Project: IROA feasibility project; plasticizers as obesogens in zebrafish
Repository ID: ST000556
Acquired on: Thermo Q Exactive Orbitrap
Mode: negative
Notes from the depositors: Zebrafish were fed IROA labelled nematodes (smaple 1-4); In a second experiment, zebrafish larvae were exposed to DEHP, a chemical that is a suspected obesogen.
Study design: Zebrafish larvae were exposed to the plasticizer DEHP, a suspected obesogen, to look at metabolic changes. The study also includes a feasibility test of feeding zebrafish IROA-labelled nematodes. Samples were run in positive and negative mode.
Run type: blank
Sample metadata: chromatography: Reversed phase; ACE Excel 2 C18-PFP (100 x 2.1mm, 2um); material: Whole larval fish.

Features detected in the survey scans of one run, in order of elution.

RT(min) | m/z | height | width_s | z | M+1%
11.53 | 378.919 | 2.3e4 | 68 | - | -
11.54 | 310.930 | 3.3e4 | 67 | - | -
11.54 | 211.134 | 1.9e4 | 3 | - | -
11.55 | 178.949 | 2.4e4 | 48 | - | -
11.55 | 83.036 | 1.5e4 | 39 | - | -
11.56 | 446.907 | 1.5e4 | 61 | - | -
11.57 | 387.286 | 2.5e4 | 2 | 1 | 23
11.57 | 331.248 | 1.8e4 | 3 | 1 | 15
11.57 | 232.914 | 1.4e4 | 43 | - | -
11.57 | 91.029 | 1.4e4 | 5 | - | -
11.58 | 313.144 | 1.4e4 | 2 | 1 | 17
11.60 | 92.025 | 4.2e4 | 5 | - | -
11.61 | 257.176 | 3.4e4 | 3 | 1 | 19
11.61 | 270.208 | 2.2e4 | 2 | 1 | 12
11.61 | 179.071 | 2.0e4 | 3 | - | -
11.64 | 313.202 | 1.4e4 | 4 | - | -
11.65 | 92.025 | 4.1e4 | 2 | - | -
11.65 | 251.092 | 3.2e4 | 2 | - | -
11.65 | 207.102 | 1.4e4 | 2 | - | -
11.66 | 365.210 | 1.5e4 | 4 | - | -
11.66 | 253.144 | 8.2e4 | 3 | 1 | 18
11.66 | 397.221 | 6.4e4 | 4 | 1 | 21
11.66 | 285.206 | 2.0e4 | 3 | 1 | 11
11.67 | 92.025 | 4.5e4 | 3 | - | -
11.67 | 121.944 | 1.6e4 | 62 | - | -
11.67 | 227.165 | 2.0e4 | 2 | - | -
11.67 | 237.113 | 1.7e4 | 2 | - | -
11.68 | 90.999 | 1.9e4 | 13 | - | -
11.69 | 223.134 | 2.8e4 | 2 | 1 | 8
11.71 | 331.249 | 2.0e4 | 2 | 1 | 27
11.73 | 112.998 | 4.0e4 | 7 | - | -
11.73 | 82.971 | 1.5e4 | 25 | - | -
11.75 | 102.949 | 1.6e4 | 191 | - | -
11.78 | 311.185 | 5.9e4 | 3 | 1 | 20
11.79 | 193.087 | 4.3e4 | 3 | 1 | 11
11.81 | 92.025 | 4.6e4 | 6 | - | -
11.81 | 91.029 | 1.5e4 | 23 | - | -
11.81 | 231.931 | 1.5e4 | 124 | - | -
11.82 | 253.181 | 1.9e4 | 2 | 1 | 24
11.82 | 112.989 | 3.0e4 | 5 | - | -
